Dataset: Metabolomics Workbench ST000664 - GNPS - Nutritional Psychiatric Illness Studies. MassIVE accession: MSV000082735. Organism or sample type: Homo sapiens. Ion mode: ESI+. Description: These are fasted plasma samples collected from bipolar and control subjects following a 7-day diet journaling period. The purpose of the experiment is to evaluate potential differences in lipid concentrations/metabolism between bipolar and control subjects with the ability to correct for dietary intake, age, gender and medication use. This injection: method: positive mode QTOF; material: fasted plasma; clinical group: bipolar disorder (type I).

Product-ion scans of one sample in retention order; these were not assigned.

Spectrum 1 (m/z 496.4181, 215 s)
| m/z | rel. int. |
|---|---|
| 89.0599 | 7 |
| 104.1057 | 5 |
| 125.0016 | 2 |
| 133.0854 | 14 |
| 177.1108 | 6 |
| 184.0735 | 26 |
| 221.1361 | 2 |
| 239.1487 | 4 |
| 283.1741 | 59 |
| 324.2338 | 2 |
| 381.2948 | 2 |
| 443.3681 | 2 |
| 461.4033 | 6 |
| 478.3265 | 7 |
| 479.3894 | 16 |
| 496.4191 | 100 |

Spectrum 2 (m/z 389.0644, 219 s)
| m/z | rel. int. |
|---|---|
| 116.9685 | 27 |
| 134.9786 | 4 |
| 195.0361 | 100 |
| 371.0532 | 20 |
| 389.0644 | 7 |

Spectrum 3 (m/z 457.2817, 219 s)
| m/z | rel. int. |
|---|---|
| 323.2261 | 100 |
| 341.2353 | 23 |
| 396.9822 | 4 |
| 397.2618 | 19 |
| 457.2843 | 85 |

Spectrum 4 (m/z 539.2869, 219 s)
| m/z | rel. int. |
|---|---|
| 195.0356 | 3 |
| 213.0022 | 4 |
| 381.2950 | 4 |
| 405.2305 | 22 |
| 479.2655 | 100 |
| 479.3506 | 6 |
| 539.2872 | 39 |

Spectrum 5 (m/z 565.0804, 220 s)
| m/z | rel. int. |
|---|---|
| 116.9672 | 3 |
| 195.0356 | 25 |
| 268.9501 | 5 |
| 310.9986 | 7 |
| 329.0060 | 12 |
| 353.0384 | 4 |
| 371.0535 | 100 |
| 565.0813 | 10 |

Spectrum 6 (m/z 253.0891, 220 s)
| m/z | rel. int. |
|---|---|
| 59.0626 | 42 |
| 116.9678 | 62 |
| 134.9791 | 6 |
| 195.0356 | 100 |
| 253.0883 | 12 |

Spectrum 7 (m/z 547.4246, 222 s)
| m/z | rel. int. |
|---|---|
| 59.0623 | 15 |
| 59.0693 | 5 |
| 116.9643 | 2 |
| 186.9983 | 3 |
| 246.0384 | 9 |
| 485.2789 | 13 |
| 487.2465 | 9 |
| 511.3735 | 18 |
| 513.3391 | 38 |
| 513.3606 | 9 |
| 547.4196 | 100 |

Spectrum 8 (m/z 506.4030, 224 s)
| m/z | rel. int. |
|---|---|
| 109.1058 | 4 |
| 131.0735 | 3 |
| 187.0928 | 5 |
| 267.2658 | 12 |
| 341.3052 | 72 |
| 355.2874 | 24 |
| 359.3172 | 53 |
| 390.1782 | 4 |
| 397.3275 | 100 |
| 471.3679 | 90 |
| 489.3652 | 9 |
| 489.3841 | 15 |
| 506.4095 | 33 |

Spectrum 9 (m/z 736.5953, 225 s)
| m/z | rel. int. |
|---|---|
| 245.1592 | 4 |
| 267.2683 | 10 |
| 268.2711 | 10 |
| 323.2246 | 5 |
| 341.3041 | 47 |
| 342.3083 | 61 |
| 343.3105 | 37 |
| 359.3149 | 58 |
| 360.3182 | 94 |
| 361.3214 | 54 |
| 376.3412 | 31 |
| 377.3453 | 52 |
| 378.2891 | 100 |
| 378.3485 | 34 |
| 415.2736 | 5 |
| 557.4416 | 88 |
| 736.5975 | 10 |

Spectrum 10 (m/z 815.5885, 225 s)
| m/z | rel. int. |
|---|---|
| 323.2257 | 21 |
| 341.2355 | 5 |
| 397.2621 | 8 |
| 415.2729 | 6 |
| 457.2819 | 96 |
| 663.5195 | 8 |
| 681.5304 | 10 |
| 755.5640 | 43 |
| 815.5870 | 100 |

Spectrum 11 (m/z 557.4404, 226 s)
| m/z | rel. int. |
|---|---|
| 223.0501 | 3 |
| 245.1594 | 9 |
| 323.2252 | 17 |
| 341.2348 | 5 |
| 378.2900 | 100 |
| 415.2739 | 8 |
| 557.4411 | 85 |

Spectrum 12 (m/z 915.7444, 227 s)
| m/z | rel. int. |
|---|---|
| 378.2897 | 53 |
| 381.2971 | 3 |
| 557.4422 | 100 |
| 736.5975 | 31 |

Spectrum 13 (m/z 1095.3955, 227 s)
| m/z | rel. int. |
|---|---|
| 378.2904 | 32 |
| 378.7907 | 14 |
| 557.4423 | 100 |
| 557.9454 | 100 |
| 558.4458 | 3 |
| 736.5956 | 31 |
| 737.0988 | 50 |
| 915.7463 | 6 |
| 916.2620 | 17 |
| 1095.3901 | 4 |

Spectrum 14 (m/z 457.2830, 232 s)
| m/z | rel. int. |
|---|---|
| 323.2259 | 100 |
| 341.2352 | 21 |
| 397.2597 | 12 |
| 457.2805 | 86 |

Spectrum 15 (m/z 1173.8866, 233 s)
| m/z | rel. int. |
|---|---|
| 457.2815 | 27 |
| 755.5704 | 26 |
| 815.5871 | 100 |

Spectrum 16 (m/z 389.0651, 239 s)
| m/z | rel. int. |
|---|---|
| 116.9682 | 27 |
| 134.9780 | 4 |
| 195.0359 | 100 |
| 371.0540 | 22 |
| 389.0641 | 8 |

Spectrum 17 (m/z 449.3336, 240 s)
| m/z | rel. int. |
|---|---|
| 59.0628 | 82 |
| 195.0373 | 4 |
| 254.9981 | 5 |
| 381.3040 | 11 |
| 449.3350 | 100 |

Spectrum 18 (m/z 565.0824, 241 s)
| m/z | rel. int. |
|---|---|
| 116.9683 | 4 |
| 195.0351 | 26 |
| 310.9974 | 5 |
| 329.0080 | 12 |
| 371.0530 | 100 |
| 565.0801 | 10 |

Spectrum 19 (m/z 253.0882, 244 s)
| m/z | rel. int. |
|---|---|
| 59.0629 | 34 |
| 116.9685 | 52 |
| 134.9783 | 5 |
| 195.0364 | 100 |
| 253.0902 | 12 |

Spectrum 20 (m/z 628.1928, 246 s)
| m/z | rel. int. |
|---|---|
| 73.0478 | 4 |
| 171.0783 | 3 |
| 207.0293 | 6 |
| 223.0637 | 26 |
| 266.9990 | 18 |
| 281.0519 | 21 |
| 297.0855 | 11 |
| 341.0172 | 19 |
| 355.0710 | 97 |
| 371.1000 | 100 |
| 429.0872 | 22 |
| 445.1196 | 34 |
| 474.2191 | 9 |
| 504.2254 | 6 |
| 593.1393 | 4 |
| 611.1603 | 7 |
| 611.2976 | 10 |
| 628.1939 | 68 |

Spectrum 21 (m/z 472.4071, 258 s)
| m/z | rel. int. |
|---|---|
| 59.0629 | 43 |
| 337.2407 | 14 |
| 338.2415 | 28 |
| 341.2359 | 8 |
| 352.2645 | 25 |
| 370.2671 | 14 |
| 412.0433 | 9 |
| 412.2697 | 9 |
| 413.2717 | 67 |
| 437.2400 | 15 |
| 472.4135 | 100 |

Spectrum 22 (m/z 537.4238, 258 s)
| m/z | rel. int. |
|---|---|
| 59.0620 | 25 |
| 147.0638 | 6 |
| 195.0350 | 4 |
| 215.1568 | 2 |
| 224.0651 | 3 |
| 281.0683 | 4 |
| 282.0434 | 4 |
| 415.0397 | 3 |
| 416.0495 | 6 |
| 457.3568 | 2 |
| 479.1891 | 30 |
| 479.2172 | 3 |
| 504.1096 | 5 |
| 519.2383 | 2 |
| 520.2406 | 12 |
| 537.4176 | 100 |

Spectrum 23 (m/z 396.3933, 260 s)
| m/z | rel. int. |
|---|---|
| 55.0572 | 4 |
| 57.0730 | 4 |
| 59.0627 | 59 |
| 71.0871 | 9 |
| 101.0606 | 11 |
| 113.1347 | 7 |
| 119.0688 | 5 |
| 149.0235 | 100 |
| 249.0770 | 15 |
| 261.1516 | 13 |
| 336.3415 | 5 |
| 361.1978 | 3 |
| 361.3427 | 6 |
| 379.2108 | 45 |
| 379.2408 | 4 |
| 379.2796 | 8 |
| 379.3130 | 6 |
| 396.3915 | 55 |

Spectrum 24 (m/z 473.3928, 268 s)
| m/z | rel. int. |
|---|---|
| 59.0619 | 100 |
| 116.9695 | 6 |
| 195.0362 | 24 |
| 237.0860 | 14 |
| 279.0905 | 24 |
| 413.2605 | 3 |
| 414.2653 | 3 |
| 473.3948 | 100 |

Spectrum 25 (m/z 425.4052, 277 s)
| m/z | rel. int. |
|---|---|
| 88.0767 | 100 |
| 150.0275 | 9 |

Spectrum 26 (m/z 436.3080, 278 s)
| m/z | rel. int. |
|---|---|
| 98.9757 | 3 |
| 149.0255 | 3 |
| 372.2508 | 2 |
| 374.2726 | 11 |
| 376.2880 | 69 |
| 392.2838 | 3 |
| 394.2958 | 13 |
| 436.3083 | 100 |

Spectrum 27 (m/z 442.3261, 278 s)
| m/z | rel. int. |
|---|---|
| 104.9922 | 18 |
| 360.3222 | 100 |
| 442.3260 | 68 |

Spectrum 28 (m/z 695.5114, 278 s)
| m/z | rel. int. |
|---|---|
| 146.9828 | 1 |
| 338.3350 | 2 |
| 357.3631 | 1 |
| 512.4468 | 27 |
| 579.5272 | 2 |
| 580.5310 | 14 |
| 580.5554 | 8 |
| 636.4346 | 30 |
| 693.3082 | 2 |
| 695.5043 | 100 |

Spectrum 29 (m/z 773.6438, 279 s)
| m/z | rel. int. |
|---|---|
| 184.0726 | 4 |
| 275.1712 | 4 |
| 376.2973 | 5 |
| 419.3202 | 11 |
| 436.3097 | 100 |
| 475.2623 | 3 |
| 773.6425 | 68 |

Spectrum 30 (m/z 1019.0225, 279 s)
| m/z | rel. int. |
|---|---|
| 344.3485 | 100 |
| 681.6769 | 60 |
| 1019.0284 | 13 |

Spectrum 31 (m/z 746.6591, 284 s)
| m/z | rel. int. |
|---|---|
| 360.3238 | 38 |
| 409.3275 | 100 |
| 746.6585 | 14 |

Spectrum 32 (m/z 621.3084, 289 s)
| m/z | rel. int. |
|---|---|
| 215.1429 | 5 |
| 223.0519 | 14 |
| 241.0621 | 2 |
| 243.1740 | 2 |
| 271.2054 | 12 |
| 279.1140 | 16 |
| 297.1252 | 3 |
| 335.1766 | 17 |
| 397.0587 | 5 |
| 433.1525 | 6 |
| 453.1209 | 24 |
| 509.1823 | 64 |
| 565.2449 | 43 |
| 619.3153 | 2 |
| 621.3054 | 100 |

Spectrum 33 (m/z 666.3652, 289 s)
| m/z | rel. int. |
|---|---|
| 433.1516 | 3 |
| 509.1834 | 12 |
| 565.2450 | 9 |
| 621.3065 | 100 |
| 666.3647 | 99 |

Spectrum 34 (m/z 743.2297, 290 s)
| m/z | rel. int. |
|---|---|
| 59.0627 | 17 |
| 122.0830 | 12 |
| 123.0591 | 1 |
| 123.0889 | 5 |
| 184.0713 | 4 |
| 621.3030 | 3 |
| 661.2370 | 6 |
| 683.5107 | 5 |
| 699.2488 | 3 |
| 743.2377 | 100 |

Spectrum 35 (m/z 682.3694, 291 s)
| m/z | rel. int. |
|---|---|
| 59.0632 | 4 |
| 454.1265 | 3 |
| 509.1849 | 10 |
| 510.1878 | 15 |
| 565.2424 | 3 |
| 566.2525 | 16 |
| 621.3109 | 18 |
| 622.3080 | 100 |
| 623.3162 | 5 |
| 682.3665 | 84 |

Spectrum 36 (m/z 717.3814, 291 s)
| m/z | rel. int. |
|---|---|
| 97.0768 | 100 |
| 184.0772 | 9 |
| 643.2897 | 63 |

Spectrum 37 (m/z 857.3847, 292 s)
| m/z | rel. int. |
|---|---|
| 116.9652 | 3 |
| 195.0359 | 22 |
| 237.0844 | 100 |
| 597.4908 | 3 |
| 857.3971 | 14 |

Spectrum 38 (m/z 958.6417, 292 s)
| m/z | rel. int. |
|---|---|
| 509.1801 | 8 |
| 565.2447 | 11 |
| 621.3081 | 100 |
| 958.6304 | 50 |

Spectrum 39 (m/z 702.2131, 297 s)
| m/z | rel. int. |
|---|---|
| 184.0728 | 6 |
| 207.0293 | 4 |
| 223.0630 | 15 |
| 266.9971 | 11 |
| 281.0489 | 18 |
| 297.0827 | 9 |
| 341.0151 | 26 |
| 355.0686 | 67 |
| 371.1000 | 62 |
| 429.0864 | 46 |
| 445.1180 | 40 |
| 643.2895 | 78 |
| 644.2918 | 33 |
| 651.1380 | 3 |
| 667.1544 | 3 |
| 667.1750 | 12 |
| 685.2181 | 5 |
| 702.2096 | 100 |

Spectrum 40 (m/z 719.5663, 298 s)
| m/z | rel. int. |
|---|---|
| 184.0726 | 43 |
| 447.3310 | 2 |
| 465.3435 | 15 |
| 701.5543 | 5 |
| 719.5631 | 100 |

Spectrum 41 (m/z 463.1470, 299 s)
| m/z | rel. int. |
|---|---|
| 73.0490 | 9 |
| 167.0715 | 3 |
| 195.0359 | 9 |
| 225.0414 | 5 |
| 324.9823 | 9 |
| 325.9880 | 9 |
| 341.0165 | 44 |
| 342.0203 | 95 |
| 360.0302 | 18 |
| 381.0078 | 14 |
| 404.1560 | 5 |
| 428.2521 | 18 |
| 430.0889 | 48 |
| 430.1165 | 5 |
| 446.1217 | 100 |
| 463.1446 | 25 |

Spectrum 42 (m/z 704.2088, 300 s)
| m/z | rel. int. |
|---|---|
| 184.0736 | 57 |
| 223.0683 | 19 |
| 341.0204 | 31 |
| 343.0113 | 12 |
| 355.0721 | 41 |
| 356.0614 | 10 |
| 357.0588 | 20 |
| 371.1006 | 27 |
| 372.0990 | 21 |
| 373.0927 | 8 |
| 430.0937 | 13 |
| 431.0719 | 11 |
| 445.1209 | 13 |
| 446.1145 | 8 |
| 644.2576 | 16 |
| 644.2985 | 100 |
| 669.1802 | 50 |
| 704.2163 | 91 |

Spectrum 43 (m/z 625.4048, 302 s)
| m/z | rel. int. |
|---|---|
| 59.0630 | 1 |
| 103.0531 | 1 |
| 105.0701 | 15 |
| 129.0578 | 1 |
| 185.1018 | 1 |
| 195.0389 | 2 |
| 237.0818 | 6 |
| 371.0469 | 1 |
| 431.1087 | 4 |
| 509.1786 | 2 |
| 511.1163 | 1 |
| 512.2059 | 2 |
| 519.3292 | 1 |
| 565.2871 | 1 |
| 569.2604 | 1 |
| 607.4083 | 2 |
| 623.4045 | 1 |
| 625.4083 | 100 |

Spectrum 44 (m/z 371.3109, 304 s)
| m/z | rel. int. |
|---|---|
| 59.0633 | 53 |
| 101.0596 | 9 |
| 111.0413 | 7 |
| 116.9690 | 58 |
| 147.0627 | 12 |
| 148.8882 | 11 |
| 195.0349 | 100 |
| 232.9894 | 10 |
| 250.9871 | 11 |
| 267.0094 | 11 |
| 268.2658 | 59 |
| 293.0039 | 21 |
| 310.9983 | 36 |
| 329.0062 | 37 |
| 354.2154 | 17 |
| 354.3456 | 9 |
| 354.3687 | 37 |
| 371.3132 | 9 |

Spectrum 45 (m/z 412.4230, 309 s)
| m/z | rel. int. |
|---|---|
| 59.0631 | 100 |
| 100.1122 | 15 |
| 146.8784 | 5 |
| 217.0043 | 5 |
| 217.0179 | 20 |
| 218.0183 | 45 |
| 232.9854 | 54 |
| 250.9873 | 12 |
| 275.2732 | 6 |
| 293.0010 | 68 |
| 294.0100 | 7 |
| 311.0173 | 7 |
| 352.0471 | 14 |
| 367.3711 | 28 |
| 395.2887 | 5 |
| 395.3280 | 10 |
| 395.3945 | 17 |
| 412.4271 | 61 |

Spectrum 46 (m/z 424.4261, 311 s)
| m/z | rel. int. |
|---|---|
| 59.0628 | 100 |
| 149.0258 | 7 |
| 239.1483 | 15 |
| 366.3680 | 3 |
| 407.3449 | 9 |
| 424.4219 | 95 |

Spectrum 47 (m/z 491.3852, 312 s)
| m/z | rel. int. |
|---|---|
| 59.0617 | 96 |
| 456.3552 | 10 |
| 491.3799 | 100 |

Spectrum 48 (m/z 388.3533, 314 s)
| m/z | rel. int. |
|---|---|
| 101.0599 | 4 |
| 111.0458 | 5 |
| 129.0545 | 15 |
| 133.0868 | 2 |
| 147.0640 | 4 |
| 163.9492 | 3 |
| 177.1136 | 3 |
| 195.0394 | 6 |
| 241.1769 | 8 |
| 259.1891 | 8 |
| 349.2451 | 2 |
| 357.7524 | 9 |
| 358.2468 | 7 |
| 367.2652 | 3 |
| 371.2270 | 20 |
| 371.2567 | 3 |
| 371.3130 | 24 |
| 388.3524 | 100 |

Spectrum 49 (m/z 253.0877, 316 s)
| m/z | rel. int. |
|---|---|
| 59.0628 | 41 |
| 116.9682 | 56 |
| 134.9788 | 6 |
| 195.0364 | 100 |
| 253.0896 | 12 |

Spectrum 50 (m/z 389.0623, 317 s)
| m/z | rel. int. |
|---|---|
| 116.9683 | 24 |
| 134.9780 | 4 |
| 195.0357 | 100 |
| 371.0551 | 22 |
| 389.0639 | 6 |

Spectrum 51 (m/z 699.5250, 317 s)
| m/z | rel. int. |
|---|---|
| 184.0744 | 2 |
| 514.4567 | 4 |
| 515.4543 | 4 |
| 516.4626 | 13 |
| 516.4955 | 1 |
| 517.4711 | 1 |
| 601.4918 | 1 |
| 639.4451 | 1 |
| 639.4686 | 1 |
| 640.4556 | 23 |
| 699.5293 | 100 |

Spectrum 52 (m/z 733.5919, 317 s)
| m/z | rel. int. |
|---|---|
| 184.0735 | 37 |
| 675.5406 | 100 |
| 733.5907 | 30 |

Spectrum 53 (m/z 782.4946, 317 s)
| m/z | rel. int. |
|---|---|
| 184.0706 | 22 |
| 514.4566 | 12 |
| 617.3963 | 7 |
| 638.4435 | 47 |
| 697.5256 | 100 |
| 723.4914 | 3 |
| 779.9954 | 4 |
| 782.4999 | 55 |

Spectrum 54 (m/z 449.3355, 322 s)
| m/z | rel. int. |
|---|---|
| 59.0627 | 73 |
| 116.9689 | 4 |
| 195.0325 | 5 |
| 196.0439 | 3 |
| 346.9374 | 5 |
| 419.2439 | 23 |
| 449.3408 | 100 |

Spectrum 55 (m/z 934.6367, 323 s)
| m/z | rel. int. |
|---|---|
| 415.1745 | 6 |
| 471.2367 | 8 |
| 527.2982 | 12 |
| 563.2256 | 3 |
| 581.2362 | 8 |
| 583.3611 | 3 |
| 619.2867 | 4 |
| 637.2972 | 11 |
| 639.4213 | 3 |
| 675.3480 | 6 |
| 693.3579 | 16 |
| 731.4117 | 10 |
| 749.4216 | 25 |
| 787.4716 | 2 |
| 805.4826 | 8 |
| 843.5359 | 2 |
| 861.5518 | 3 |
| 934.6356 | 100 |

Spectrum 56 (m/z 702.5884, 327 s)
| m/z | rel. int. |
|---|---|
| 184.0737 | 100 |
| 185.0767 | 19 |
| 684.5486 | 4 |

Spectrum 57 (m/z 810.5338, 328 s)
| m/z | rel. int. |
|---|---|
| 184.0739 | 12 |
| 339.2912 | 10 |
| 625.5172 | 89 |
| 666.4766 | 6 |
| 669.4818 | 15 |
| 723.5419 | 4 |
| 725.5558 | 14 |
| 752.5148 | 6 |
| 810.5267 | 100 |

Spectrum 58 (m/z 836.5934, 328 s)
| m/z | rel. int. |
|---|---|
| 184.0732 | 15 |
| 512.5002 | 3 |
| 651.5290 | 16 |
| 776.4887 | 12 |
| 778.5348 | 100 |
| 836.5945 | 51 |

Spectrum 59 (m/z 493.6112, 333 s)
| m/z | rel. int. |
|---|---|
| 59.0642 | 10 |
| 100.1143 | 5 |
| 195.0407 | 10 |
| 239.0005 | 26 |
| 251.0462 | 37 |
| 252.0476 | 16 |
| 308.1071 | 4 |
| 363.1819 | 29 |
| 364.1671 | 16 |
| 420.2280 | 15 |
| 420.2474 | 5 |
| 430.3668 | 10 |
| 430.3850 | 36 |
| 476.2936 | 100 |

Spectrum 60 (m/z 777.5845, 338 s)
| m/z | rel. int. |
|---|---|
| 184.0737 | 18 |
| 185.0782 | 1 |
| 281.0487 | 2 |
| 282.0525 | 2 |
| 341.0180 | 2 |
| 355.0718 | 5 |
| 356.0695 | 4 |
| 371.0996 | 4 |
| 372.1002 | 3 |
| 429.0875 | 2 |
| 430.0818 | 3 |
| 445.1161 | 1 |
| 446.1181 | 3 |
| 504.1099 | 2 |
| 594.4568 | 2 |
| 718.4594 | 2 |
| 742.1964 | 3 |
| 777.5767 | 100 |
